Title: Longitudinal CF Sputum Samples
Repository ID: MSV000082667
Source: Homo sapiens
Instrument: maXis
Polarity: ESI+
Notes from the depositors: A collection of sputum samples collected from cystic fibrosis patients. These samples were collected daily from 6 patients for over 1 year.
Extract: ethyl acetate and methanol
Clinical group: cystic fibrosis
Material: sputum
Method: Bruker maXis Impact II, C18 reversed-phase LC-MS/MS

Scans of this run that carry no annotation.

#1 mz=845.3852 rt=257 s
[70.0604]=11
[86.0926]=15
[102.0516]=3
[112.0847]=5
[120.0781]=15
[130.0627]=5
[132.0776]=4
[136.0727]=19
[159.0908]=19
[160.0920]=4
[229.1216]=4
[229.1546]=100
[230.1579]=12
[328.2216]=4
[455.1772]=7
[721.2197]=4
[808.0012]=5
[843.1233]=10
[843.3752]=19
[843.6267]=22
[843.8729]=18

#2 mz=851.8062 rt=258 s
[70.0600]=11
[72.0764]=7
[86.0906]=7
[120.0774]=5
[132.0781]=3
[136.0710]=7
[159.0893]=4
[183.1451]=4
[229.1548]=100
[230.1579]=11
[237.1188]=5
[350.2082]=5
[447.6679]=4
[455.1755]=6
[511.2166]=4
[517.1754]=3
[567.6948]=10
[579.1912]=4
[582.1976]=3
[603.2206]=4
[630.6984]=4
[639.2105]=15
[639.7112]=5
[675.2413]=4
[675.7461]=4
[688.7415]=4
[737.1855]=4
[802.8243]=9
[803.3121]=9
[803.8211]=4
[805.8244]=17
[806.3172]=5
[806.8273]=4
[808.0001]=17
[808.9984]=4
[836.2507]=4

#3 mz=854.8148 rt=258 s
[70.0609]=15
[71.0618]=4
[86.0925]=14
[112.0844]=4
[115.0836]=3
[136.0727]=7
[159.0924]=4
[229.1146]=4
[229.1550]=100
[230.1561]=10
[409.1713]=5
[453.6942]=4
[455.1855]=7
[470.2130]=3
[477.1572]=6
[503.1775]=4
[511.1391]=4
[511.7191]=3
[517.1766]=4
[567.7033]=3
[599.9742]=3
[606.2302]=3
[630.7107]=3
[639.2104]=19
[639.7128]=9
[674.7426]=5
[689.2491]=5
[692.2007]=3
[802.8321]=4
[803.3244]=5
[805.8349]=6
[806.3163]=5
[806.8486]=5
[807.3038]=4
[809.0093]=6
[852.4691]=3

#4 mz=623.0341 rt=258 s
[84.0769]=6
[86.0920]=19
[110.0665]=6
[132.0979]=6
[136.0681]=6
[187.1093]=6
[217.0813]=6
[223.1080]=10
[240.1318]=6
[245.0752]=24
[245.9368]=6
[269.9395]=6
[289.9441]=12
[331.9546]=25
[333.9503]=9
[349.9630]=6
[351.9661]=9
[353.9572]=12
[358.1602]=6
[393.9697]=28
[411.9854]=6
[413.9737]=24
[415.9761]=20
[455.9948]=18
[457.9898]=12
[475.9922]=30
[477.9909]=47
[540.0068]=98
[541.0290]=8
[542.0139]=8
[558.0173]=40
[559.0195]=9
[623.0350]=100

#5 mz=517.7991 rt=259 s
[70.0591]=5
[84.0402]=22
[84.0767]=32
[86.0922]=17
[102.0511]=32
[103.0522]=12
[110.0681]=6
[120.0782]=100
[129.0995]=43
[155.0786]=7
[157.1311]=9
[173.1281]=74
[174.1282]=11
[177.1005]=21
[183.0854]=7
[185.1280]=10
[186.1311]=13
[195.1152]=6
[199.1411]=6
[201.0864]=38
[201.1213]=38
[202.1279]=10
[206.0999]=6
[228.1693]=5
[231.1488]=6
[242.1489]=11
[249.1301]=8
[282.1847]=6
[300.1931]=13
[362.2183]=6
[370.2464]=14
[398.2413]=14
[469.3107]=6
[481.3167]=9
[489.3232]=8
[499.3321]=13

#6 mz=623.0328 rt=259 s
[86.0927]=7
[120.0751]=7
[125.9876]=5
[240.0961]=6
[244.0951]=6
[245.0788]=9
[247.9232]=5
[269.9337]=5
[289.9457]=9
[331.9576]=8
[351.9621]=11
[353.9557]=11
[391.9805]=5
[393.9680]=14
[413.9771]=22
[414.9674]=5
[415.9747]=20
[455.9849]=12
[457.9793]=8
[475.9944]=16
[477.9915]=40
[495.9961]=7
[540.0079]=100
[541.0115]=14
[558.0168]=40
[623.0313]=98

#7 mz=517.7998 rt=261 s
[70.0605]=7
[72.0752]=8
[84.0414]=7
[84.0762]=30
[86.0917]=30
[90.0544]=7
[102.0517]=34
[103.0529]=10
[120.0781]=100
[121.0795]=7
[129.1001]=39
[157.1352]=6
[173.1276]=71
[174.1306]=9
[177.1001]=12
[183.0760]=10
[186.1271]=7
[201.0850]=30
[201.1243]=50
[214.1246]=8
[219.0912]=6
[228.1405]=8
[228.1715]=9
[231.1474]=13
[242.1475]=7
[277.1207]=12
[281.2011]=5
[295.2136]=5
[300.1906]=9
[325.2289]=6
[341.2094]=7
[370.2552]=6
[415.2224]=7
[489.3178]=6
[499.3208]=8

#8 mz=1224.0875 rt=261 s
[147.0774]=5
[226.1207]=6
[244.1294]=100
[245.1354]=8
[354.1816]=14
[372.1921]=10
[389.1823]=27
[390.1859]=9
[503.2420]=5
[538.2418]=7
[614.2990]=18
[632.3071]=21
[633.3093]=12
[857.4127]=14
[858.4219]=9
[862.4062]=15
[863.4096]=6
[1021.4811]=5

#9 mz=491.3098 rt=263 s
[70.0606]=27
[84.0410]=20
[86.0921]=100
[87.0937]=7
[102.0517]=30
[112.0854]=8
[127.0842]=10
[155.0808]=29
[157.1065]=15
[183.1445]=10
[199.1794]=9
[203.1405]=17
[211.1449]=11
[215.1391]=8
[225.1720]=56
[226.1741]=11
[227.1787]=6
[242.1964]=14
[253.1649]=26
[254.1626]=7
[256.1312]=13
[270.1944]=19
[284.1273]=24
[285.1263]=6
[338.2548]=12
[341.2576]=6
[355.2835]=37
[366.2534]=20
[382.2890]=10
[383.2779]=23
[384.2796]=7
[451.3414]=6
[452.3356]=6
[468.3686]=52
[469.3732]=23
[479.3370]=16

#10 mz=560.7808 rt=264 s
[70.0609]=6
[72.0755]=5
[84.0394]=11
[86.0919]=17
[101.0672]=7
[102.0524]=5
[120.0760]=6
[129.1009]=5
[132.1001]=14
[136.0730]=22
[137.0775]=5
[178.0853]=8
[183.1104]=7
[185.0921]=6
[200.1456]=5
[213.0875]=29
[223.1074]=100
[224.1098]=13
[240.1360]=5
[251.1035]=50
[252.1051]=8
[269.1245]=8
[270.1093]=19
[287.1349]=35
[288.1353]=4
[293.1147]=7
[301.1168]=10
[352.1684]=5
[370.1727]=15
[380.1476]=34
[381.1472]=11
[398.1691]=36
[399.1734]=10
[452.2207]=5
[493.2297]=7
[497.2443]=4

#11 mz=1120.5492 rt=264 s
[186.0874]=3
[213.0859]=3
[223.1060]=9
[251.1033]=14
[270.1073]=5
[287.1318]=8
[370.1682]=4
[380.1468]=33
[381.1505]=8
[398.1679]=32
[399.1717]=4
[469.2403]=6
[480.2225]=4
[493.2330]=8
[497.2352]=23
[498.2382]=6
[511.2544]=5
[610.3199]=9
[611.3120]=9
[628.3293]=100
[629.3347]=29
[630.3340]=7
[741.4139]=13
[742.4104]=4
[762.3347]=4
[777.3066]=4
[870.4556]=3
[890.3872]=12
[891.3929]=6
[971.4483]=3
[989.4497]=11
[990.4550]=7
[1102.5492]=3
[1120.5537]=24

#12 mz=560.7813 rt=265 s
[70.0615]=10
[72.0759]=6
[86.0929]=20
[87.0508]=4
[101.0670]=4
[102.0500]=4
[120.0784]=5
[129.0998]=3
[132.0985]=9
[136.0731]=15
[178.0852]=6
[183.1123]=5
[185.0918]=10
[186.0852]=4
[213.0877]=18
[215.1374]=3
[223.1080]=100
[224.1102]=11
[231.1696]=9
[240.1339]=4
[251.1029]=39
[252.1071]=6
[269.1270]=5
[270.1119]=17
[271.1112]=3
[287.1351]=21
[370.1688]=8
[380.1479]=24
[381.1521]=7
[398.1722]=14
[399.1707]=4
[400.2198]=4
[493.2350]=5

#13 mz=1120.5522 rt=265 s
[213.0821]=4
[223.1064]=12
[251.1026]=19
[285.1581]=4
[287.1356]=11
[370.1747]=7
[380.1460]=44
[381.1526]=13
[398.1683]=47
[399.1722]=4
[469.2483]=8
[477.1983]=3
[493.2337]=12
[494.2309]=5
[497.2350]=35
[498.2369]=10
[511.2463]=5
[610.3219]=11
[611.3151]=12
[612.3214]=3
[628.3307]=100
[629.3320]=28
[630.3334]=10
[739.3562]=4
[741.4157]=12
[742.4139]=8
[870.4638]=4
[872.3857]=3
[873.3747]=4
[890.3900]=16
[891.3924]=7
[989.4569]=11
[990.4631]=6
[1120.5448]=10

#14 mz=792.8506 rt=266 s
[70.0601]=10
[86.0921]=9
[187.1082]=8
[213.0854]=3
[216.0952]=9
[229.1223]=11
[229.1545]=100
[230.1572]=14
[245.0756]=16
[258.1156]=4
[312.1552]=8
[313.1621]=4
[331.1406]=3
[340.1519]=8
[342.0966]=9
[344.1414]=4
[345.1411]=5
[356.1102]=4
[360.1082]=16
[373.1371]=3
[409.1732]=7
[427.1905]=5
[443.1401]=7
[454.1938]=5
[455.1799]=20
[456.1825]=5
[460.1687]=17
[542.2258]=3
[559.2353]=6
[566.1964]=4
[584.2300]=9
[585.2158]=3
[664.2410]=3
[681.2402]=7
[699.2493]=16
[700.2493]=4

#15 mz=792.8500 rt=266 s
[70.0602]=11
[86.0917]=14
[101.0654]=5
[102.0516]=4
[110.0679]=5
[187.1073]=7
[201.1211]=4
[216.0965]=14
[217.0823]=6
[226.1225]=3
[227.1031]=3
[229.1191]=10
[229.1544]=100
[230.1556]=9
[245.0743]=18
[312.1591]=9
[328.1089]=3
[340.1537]=16
[342.0871]=6
[355.1255]=4
[360.1018]=14
[373.1367]=7
[391.1707]=6
[409.1713]=7
[412.1924]=3
[443.1431]=5
[444.2100]=5
[455.1790]=16
[456.1822]=3
[460.1680]=11
[559.2375]=6
[584.2253]=10
[585.2259]=3
[681.2354]=6
[682.2474]=3
[699.2436]=8

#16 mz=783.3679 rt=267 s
[70.0589]=14
[101.0684]=24
[110.0668]=8
[116.0639]=5
[129.0996]=6
[159.0907]=10
[183.1490]=39
[184.1491]=6
[188.0716]=6
[193.0969]=8
[205.0954]=10
[211.1438]=25
[212.1486]=9
[241.0788]=18
[242.0901]=7
[258.1117]=8
[294.1839]=6
[318.1802]=17
[341.1465]=12
[352.1266]=7
[369.1427]=100
[370.1488]=15
[389.1889]=5
[415.2361]=57
[416.2389]=7
[421.1715]=10
[422.1795]=5
[438.1964]=6
[466.1950]=42
[467.1907]=13
[551.2827]=9

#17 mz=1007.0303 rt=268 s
[70.0592]=9
[195.1140]=5
[212.1374]=9
[226.1176]=14
[227.1028]=4
[244.1291]=16
[252.1329]=4
[263.1394]=26
[264.1396]=9
[268.1411]=6
[323.1721]=29
[355.1649]=5
[373.1828]=5
[389.1790]=8
[441.1752]=3
[488.2510]=8
[533.3130]=5
[536.2885]=3
[574.3145]=4
[578.3163]=4
[585.3064]=47
[586.3069]=22
[622.8357]=3
[664.8665]=11
[665.3629]=4
[692.3813]=3
[700.3835]=5
[700.8926]=8
[714.3826]=5
[714.8909]=4
[715.4096]=4
[861.4676]=5
[861.9721]=7
[875.4601]=12
[875.9597]=3
[1007.0286]=100

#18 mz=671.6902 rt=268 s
[70.0608]=37
[86.0929]=7
[115.0840]=8
[120.0741]=7
[136.0708]=9
[166.0850]=13
[199.1094]=6
[209.0882]=7
[212.1419]=8
[226.1185]=8
[252.1354]=7
[263.1401]=100
[264.1432]=17
[268.1405]=12
[295.1749]=10
[309.6652]=7
[323.1758]=11
[324.1826]=6
[425.7176]=8
[434.2830]=9
[448.2278]=8
[448.7340]=8
[488.7498]=7
[496.7560]=15
[497.2605]=14
[533.3130]=6
[560.3049]=7
[573.7953]=35
[574.2999]=34
[574.7931]=9
[585.3033]=7
[622.3245]=9
[622.8196]=6
[664.8691]=33
[665.3665]=23
[665.8663]=7

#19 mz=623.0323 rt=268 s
[86.0937]=8
[102.0499]=4
[215.1473]=5
[267.9389]=6
[287.9485]=4
[289.9470]=10
[329.9619]=5
[331.9562]=8
[333.9496]=10
[351.9597]=10
[353.9481]=7
[373.9670]=4
[393.9730]=35
[395.9667]=8
[413.9785]=14
[414.9733]=8
[415.9709]=17
[416.9692]=5
[455.9909]=20
[457.9850]=6
[475.9925]=19
[477.9898]=36
[478.9976]=6
[540.0078]=100
[541.0132]=11
[558.0220]=29
[558.0798]=5
[623.0320]=71

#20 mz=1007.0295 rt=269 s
[101.0647]=7
[166.0877]=3
[212.1351]=3
[226.1198]=8
[252.1358]=4
[263.1386]=19
[264.1443]=5
[268.1397]=6
[295.1740]=5
[323.1749]=15
[324.1805]=3
[325.1654]=4
[373.1833]=3
[471.2243]=3
[488.2382]=3
[533.3091]=4
[534.3149]=3
[578.3107]=3
[585.3026]=35
[586.3063]=11
[664.8660]=5
[665.3633]=6
[678.8656]=5
[679.3605]=3
[700.3998]=3
[700.8784]=4
[714.3827]=7
[714.8782]=4
[762.9039]=4
[763.4001]=3
[861.4573]=3
[861.9731]=7
[862.9637]=3
[875.9700]=5
[878.4267]=6
[1007.0315]=100

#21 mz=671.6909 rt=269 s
[70.0603]=36
[110.0667]=5
[115.0843]=7
[120.0766]=11
[166.0869]=8
[195.1128]=8
[198.1234]=6
[212.1395]=14
[226.1175]=13
[227.1090]=5
[252.1326]=6
[263.1392]=100
[264.1431]=15
[268.1430]=15
[295.1743]=10
[323.1741]=21
[373.1884]=6
[425.7189]=6
[434.2813]=8
[448.2376]=5
[462.2761]=9
[496.7581]=16
[497.2580]=6
[505.3180]=7
[531.2825]=5
[559.8032]=6
[573.7946]=44
[574.2959]=24
[574.7962]=9
[585.2995]=8
[618.3188]=10
[622.3208]=11
[622.8250]=11
[623.3143]=6
[664.8658]=35
[665.3648]=32

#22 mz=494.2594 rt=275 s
[70.0607]=27
[86.0923]=80
[87.0928]=7
[90.0536]=13
[110.0680]=96
[111.0688]=7
[120.0778]=8
[127.0837]=6
[136.0745]=49
[152.0792]=10
[155.0786]=21
[166.0590]=15
[167.0916]=13
[190.0586]=6
[197.1034]=28
[207.1244]=30
[208.0717]=17
[225.0990]=100
[226.0997]=21
[235.1199]=33
[240.1060]=6
[249.1216]=9
[273.1376]=7
[277.1184]=9
[285.1375]=12
[301.1302]=6
[318.1481]=8
[348.2119]=8
[354.1603]=7
[372.1654]=39
[373.1728]=13
[398.1843]=9
[414.1800]=9
[424.7069]=11
[425.2071]=11
[473.2171]=8

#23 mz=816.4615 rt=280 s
[70.0597]=7
[86.0920]=27
[130.0634]=8
[159.0911]=24
[187.0858]=12
[227.1554]=12
[228.1369]=7
[255.1486]=15
[269.1624]=20
[272.1762]=100
[273.1777]=14
[287.1711]=9
[297.1549]=46
[298.1602]=7
[300.1714]=41
[301.1760]=11
[312.1746]=10
[315.1668]=37
[316.1677]=13
[357.1906]=8
[400.2549]=15
[410.2408]=12
[414.2125]=8
[428.2530]=18
[455.2445]=9
[473.2574]=17
[483.2392]=16
[484.2384]=10
[501.2470]=12
[502.2468]=14
[568.3315]=9
[586.3334]=21
[596.3263]=8
[614.3223]=13
[615.3325]=8
[816.4668]=15

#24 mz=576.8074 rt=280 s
[72.0770]=8
[86.0944]=16
[120.0772]=100
[121.0817]=14
[159.0895]=5
[184.0705]=6
[202.0831]=8
[219.1508]=45
[230.0772]=31
[251.1188]=6
[271.1707]=7
[277.1178]=6
[288.2027]=11
[315.1669]=8
[564.3153]=18
[565.3170]=7

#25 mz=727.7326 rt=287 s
[70.0614]=7
[84.0772]=4
[86.0918]=19
[101.0669]=10
[120.0781]=29
[129.1001]=11
[136.0729]=13
[142.1211]=6
[143.1136]=6
[173.0550]=9
[187.1437]=100
[188.1480]=9
[215.1376]=18
[229.1163]=5
[230.0792]=20
[233.1265]=6
[244.1689]=4
[249.1593]=9
[258.1094]=5
[261.1219]=7
[261.1652]=4
[262.1201]=8
[265.1133]=6
[293.1101]=9
[312.1561]=4
[318.1884]=4
[331.1457]=4
[349.1523]=21
[371.2324]=5
[375.2050]=4
[377.1479]=12
[389.2181]=5
[426.1968]=4
[436.7714]=6
[490.2366]=4
[658.4032]=7

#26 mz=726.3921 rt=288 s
[70.0602]=5
[86.0921]=17
[101.0676]=5
[120.0776]=20
[129.1008]=4
[136.0736]=15
[142.1220]=4
[143.1193]=3
[173.0583]=3
[177.1023]=4
[187.1427]=100
[188.1455]=8
[215.1394]=13
[230.0782]=16
[233.1267]=4
[233.1641]=5
[262.1191]=5
[293.1148]=7
[330.1646]=5
[349.1505]=10
[377.1442]=17
[378.1524]=4
[389.2239]=4
[390.2216]=3
[406.2012]=4
[436.7749]=4
[462.2430]=4
[557.8460]=3
[612.4227]=3

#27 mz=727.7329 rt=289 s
[74.0557]=8
[86.0923]=41
[101.0667]=5
[120.0778]=24
[129.0985]=9
[136.0740]=14
[142.1215]=4
[143.1149]=4
[173.0516]=9
[187.1428]=100
[188.1474]=11
[215.1371]=18
[229.1139]=6
[230.0765]=24
[233.1271]=10
[233.1691]=6
[242.1477]=5
[249.1622]=5
[261.1247]=5
[261.1622]=6
[262.1207]=9
[265.1195]=11
[292.1658]=8
[293.1120]=5
[331.1389]=4
[332.1242]=4
[349.1531]=14
[350.1505]=5
[364.1483]=4
[371.2456]=4
[377.1469]=11
[389.2122]=5
[462.2447]=6
[490.2390]=5
[563.2867]=5
[592.8656]=5

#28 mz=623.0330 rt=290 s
[110.0680]=5
[120.0796]=5
[267.9474]=6
[289.9417]=7
[291.9391]=5
[331.9573]=7
[351.1868]=5
[351.9597]=14
[353.9542]=5
[354.9473]=6
[373.9623]=9
[393.9731]=20
[395.9720]=7
[413.9778]=8
[414.0120]=5
[415.9759]=14
[455.9894]=18
[457.9904]=8
[476.0002]=17
[477.9874]=42
[478.9933]=6
[494.0060]=5
[496.0050]=6
[540.0075]=85
[558.0181]=39
[623.0331]=100

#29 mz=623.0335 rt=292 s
[125.9885]=6
[212.9158]=6
[289.9460]=7
[290.9272]=7
[311.9438]=5
[331.9564]=14
[333.9565]=5
[351.9613]=8
[352.9497]=8
[353.9586]=10
[373.9807]=7
[391.9959]=5
[393.9716]=34
[395.9709]=6
[413.9816]=16
[415.9738]=24
[416.9738]=7
[455.9873]=24
[457.9895]=12
[475.9952]=49
[477.9918]=51
[494.0075]=8
[540.0043]=100
[541.0072]=16
[558.0179]=51
[559.0162]=5
[623.0336]=83

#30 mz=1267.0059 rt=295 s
[126.0540]=7
[195.1148]=5
[264.1689]=14
[341.1808]=6
[401.2216]=5
[420.2253]=5
[430.2471]=9
[438.2351]=40
[439.2406]=15
[456.2179]=7
[458.2416]=15
[459.2448]=4
[503.2963]=6
[517.2758]=5
[535.2885]=50
[536.2917]=12
[555.2935]=12
[614.3359]=16
[615.3315]=11
[632.3411]=32
[633.3486]=9
[634.3441]=5
[662.3618]=7
[729.3977]=100
[730.3932]=31
[731.4002]=9
[732.3993]=5
[733.3837]=6
[749.3940]=6
[750.3842]=4
[876.4654]=8
[877.4702]=7
[890.9783]=5
[892.5057]=4
[941.0046]=4
[1169.6310]=5

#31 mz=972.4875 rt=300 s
[70.0601]=5
[86.0930]=15
[138.0521]=5
[158.0452]=9
[169.0953]=6
[212.1018]=5
[215.1351]=7
[227.1759]=5
[231.0636]=16
[232.1283]=5
[256.1614]=13
[273.0731]=11
[288.1759]=5
[324.2309]=12
[355.2337]=6
[370.0876]=9
[388.1007]=55
[389.1133]=7
[390.1052]=6
[430.2085]=6
[455.1831]=7
[473.1897]=33
[483.1764]=6
[501.1826]=65
[502.1840]=11
[547.2915]=21
[548.2904]=11
[572.2186]=100
[573.2228]=44
[643.2569]=51
[644.2639]=28
[645.2709]=7
[743.4216]=6
[756.3417]=18
[757.3561]=6
[855.3981]=5

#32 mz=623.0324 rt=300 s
[110.0691]=10
[120.0792]=11
[125.9891]=5
[129.1026]=8
[207.1151]=5
[209.0769]=6
[269.9382]=13
[289.9433]=6
[290.9274]=6
[291.9375]=7
[310.9966]=6
[311.9473]=5
[329.9555]=9
[331.9579]=14
[332.9455]=7
[351.9623]=8
[393.9612]=10
[413.9769]=20
[415.9720]=17
[455.9909]=23
[457.9821]=6
[475.9927]=28
[477.9938]=40
[479.0106]=5
[494.0183]=5
[540.0090]=97
[541.0060]=17
[558.0180]=30
[559.0230]=5
[602.0151]=6
[623.0337]=100

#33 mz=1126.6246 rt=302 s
[204.0854]=6
[678.4058]=6
[825.4543]=5
[1126.6213]=100

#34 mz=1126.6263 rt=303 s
[186.0770]=7
[205.0827]=5
[209.0806]=5
[274.0999]=5
[1027.5580]=5
[1126.6260]=100

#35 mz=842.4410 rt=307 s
[84.0808]=6
[86.0920]=17
[101.0652]=6
[120.0787]=70
[129.1001]=16
[165.1019]=33
[166.0997]=11
[214.1567]=8
[217.0814]=5
[226.1194]=5
[231.1127]=5
[233.1682]=8
[240.1335]=6
[242.0809]=12
[242.1462]=12
[248.1407]=7
[259.1073]=20
[261.1590]=6
[264.1418]=6
[276.1344]=100
[277.1399]=20
[279.1676]=13
[292.1352]=6
[342.1812]=8
[344.1921]=6
[370.1826]=9
[389.2201]=25
[390.2215]=7
[498.2712]=10
[565.2887]=5
[613.2873]=9
[635.3755]=9
[757.3455]=7
[839.4710]=11

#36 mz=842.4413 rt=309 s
[70.0606]=6
[86.0922]=16
[87.0960]=5
[120.0770]=100
[121.0778]=5
[126.0558]=5
[129.1003]=5
[165.1001]=36
[185.0899]=5
[186.0914]=5
[214.1545]=9
[227.1735]=6
[233.1683]=9
[242.0856]=8
[244.1268]=6
[248.1374]=16
[259.1076]=16
[260.1130]=6
[261.1574]=11
[276.1339]=98
[277.1387]=14
[279.1684]=13
[370.1779]=15
[372.2008]=7
[389.2222]=32
[390.2247]=11
[481.2387]=5
[498.2573]=7
[514.2193]=6
[542.2841]=5
[613.2938]=5
[655.3948]=5
[680.3386]=5
[698.3926]=6
[726.3811]=11
[839.4620]=12

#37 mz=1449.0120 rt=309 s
[264.1741]=4
[361.2226]=3
[420.2250]=3
[438.2377]=16
[472.2149]=4
[517.2771]=4
[535.2867]=28
[536.2891]=6
[614.3292]=21
[615.3365]=7
[632.3463]=20
[633.3425]=5
[729.3945]=100
[730.3976]=48
[731.3987]=8
[732.3896]=5
[876.4573]=7
[877.4662]=6

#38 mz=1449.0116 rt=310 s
[341.1847]=3
[438.2357]=15
[517.2800]=6
[535.2890]=25
[536.2881]=7
[614.3318]=13
[615.3350]=7
[632.3414]=24
[633.3421]=10
[729.3928]=100
[730.3967]=41
[731.4023]=11
[732.3919]=4
[876.4583]=9
[877.4594]=5

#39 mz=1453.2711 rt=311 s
[264.1731]=4
[420.2118]=4
[438.2385]=24
[439.2440]=6
[517.2781]=6
[535.2891]=18
[536.2913]=7
[614.3307]=17
[615.3366]=6
[616.3417]=4
[632.3384]=17
[633.3454]=8
[729.3957]=100
[730.3941]=36
[731.3885]=18
[732.4092]=6
[876.4587]=9
[877.4616]=6
[878.4600]=4

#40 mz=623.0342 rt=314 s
[70.0610]=6
[86.0931]=5
[110.0676]=7
[129.1003]=6
[187.1464]=10
[267.9428]=6
[268.9821]=5
[269.9386]=7
[289.9467]=15
[291.9383]=8
[309.1323]=5
[323.1432]=6
[331.9532]=15
[333.9554]=6
[351.9538]=15
[353.9474]=7
[373.9532]=5
[393.9741]=18
[394.9782]=6
[395.9753]=8
[396.9570]=5
[411.9819]=11
[413.9781]=18
[415.9717]=16
[416.9544]=6
[455.9890]=19
[457.9875]=8
[475.9952]=34
[477.9922]=40
[478.9975]=7
[495.9981]=6
[540.0069]=100
[541.0132]=12
[558.0175]=45
[559.0200]=11
[623.0326]=86
